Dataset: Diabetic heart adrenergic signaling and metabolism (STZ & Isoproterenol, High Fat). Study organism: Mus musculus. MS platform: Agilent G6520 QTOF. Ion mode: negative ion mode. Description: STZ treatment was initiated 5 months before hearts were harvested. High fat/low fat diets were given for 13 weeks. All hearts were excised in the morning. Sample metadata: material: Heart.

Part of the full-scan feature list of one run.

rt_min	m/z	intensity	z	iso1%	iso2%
11.40	447.269	5.8e2	-	-	-
11.41	177.043	5.7e2	-	-	-
11.43	258.920	1.3e3	-	-	-
11.43	326.034	5.6e2	-	-	-
11.45	487.279	1.3e3	-	-	-
11.45	170.834	7.8e2	-	-	-
11.46	248.044	6.2e2	-	-	-
11.50	473.275	6.0e2	-	-	-
11.51	211.079	7.9e2	-	-	-
11.51	196.904	7.7e2	-	-	-
11.51	233.042	7.3e2	-	-	-
11.53	177.039	6.8e2	-	-	-
11.56	176.986	1.1e3	-	-	-
11.56	198.955	8.2e2	-	-	-
11.56	271.099	7.7e2	-	-	-
11.56	407.281	6.6e2	-	-	-
11.58	271.103	7.7e2	-	-	-
11.58	472.243	5.8e2	-	-	-
11.60	519.112	9.5e2	-	-	-
11.60	388.135	8.4e2	-	-	-
11.60	289.068	7.1e2	-	-	-
11.60	172.833	5.8e2	-	-	-
11.61	515.283	8.2e2	-	-	-
11.63	347.091	1.0e3	-	-	-
11.63	248.973	9.7e2	-	-	-
11.63	195.908	8.1e2	-	-	-
11.63	636.212	8.0e2	-	-	-
11.63	316.065	6.8e2	-	-	-
11.63	146.028	6.4e2	-	-	-
11.63	195.030	5.6e2	-	-	-
11.66	188.940	1.0e3	-	-	-
11.66	292.893	6.4e2	-	-	-
11.66	317.094	5.9e2	-	-	-
11.68	331.100	6.6e2	-	-	-
11.68	257.823	5.7e2	-	-	-
11.70	198.897	6.2e2	-	-	-
11.70	208.071	6.2e2	-	-	-
11.70	581.370	5.9e2	-	-	-
11.71	164.835	5.7e2	-	-	-
11.71	281.250	5.7e2	-	-	-
11.71	691.975	5.7e2	-	-	-
11.75	489.277	1.0e3	-	-	-
11.75	199.806	1.0e3	-	-	-
11.75	285.099	7.2e2	-	-	-
11.75	407.281	7.2e2	-	-	-
11.76	1017.954	9.6e2	-	-	-
11.76	174.059	9.0e2	-	-	-
11.76	515.274	7.7e2	-	-	-
11.76	503.272	7.1e2	-	-	-
11.76	326.031	6.6e2	-	-	-
11.78	461.270	7.3e2	-	-	-
11.78	281.248	6.2e2	-	-	-
11.80	174.957	8.0e2	-	-	-
11.80	331.104	7.8e2	-	-	-
11.80	255.825	6.1e2	-	-	-
11.80	275.104	6.0e2	-	-	-
11.81	214.917	6.5e2	-	-	-
11.81	529.281	6.3e2	-	-	-
11.81	248.044	6.1e2	-	-	-
11.81	263.006	5.7e2	-	-	-
11.83	272.884	1.0e3	-	-	-
11.83	391.290	9.6e2	-	-	-
11.83	938.990	8.0e2	-	-	-
11.83	488.266	5.7e2	-	-	-
11.86	473.283	6.4e2	-	-	-
11.88	132.869	8.0e2	-	-	-
11.88	515.285	6.6e2	-	-	-
11.90	193.055	6.4e2	-	-	-
11.90	673.364	6.0e2	-	-	-
11.90	250.983	5.9e2	-	-	-
11.90	94.926	5.8e2	-	-	-
11.91	292.894	6.8e2	-	-	-
11.93	489.279	1.1e3	-	-	-
11.95	257.817	6.4e2	-	-	-
11.95	939.001	6.2e2	-	-	-
11.96	388.133	8.2e2	-	-	-
11.96	407.275	8.2e2	-	-	-
11.96	326.034	6.4e2	-	-	-
11.96	513.291	6.4e2	-	-	-
11.96	635.357	6.3e2	-	-	-
11.96	255.822	6.1e2	-	-	-
11.96	444.241	5.7e2	-	-	-
12.01	327.025	1.2e3	-	-	-
12.01	711.939	8.6e2	-	-	-
12.03	405.165	9.4e2	-	-	-
12.03	491.262	6.4e2	-	-	-
12.05	517.275	6.6e2	-	-	-
12.05	444.133	5.7e2	-	-	-
12.06	503.269	6.5e2	-	-	-
12.08	339.035	1.1e3	-	-	-
12.08	271.102	5.6e2	-	-	-
12.13	501.263	7.7e2	-	-	-
12.13	233.043	7.0e2	-	-	-
12.14	173.958	8.4e2	-	-	-
12.14	93.035	5.9e2	-	-	-
12.16	198.957	7.3e2	-	-	-
12.16	172.830	5.8e2	-	-	-
12.18	174.954	8.6e2	-	-	-
12.19	287.913	7.9e2	-	-	-
12.19	312.912	7.2e2	-	-	-
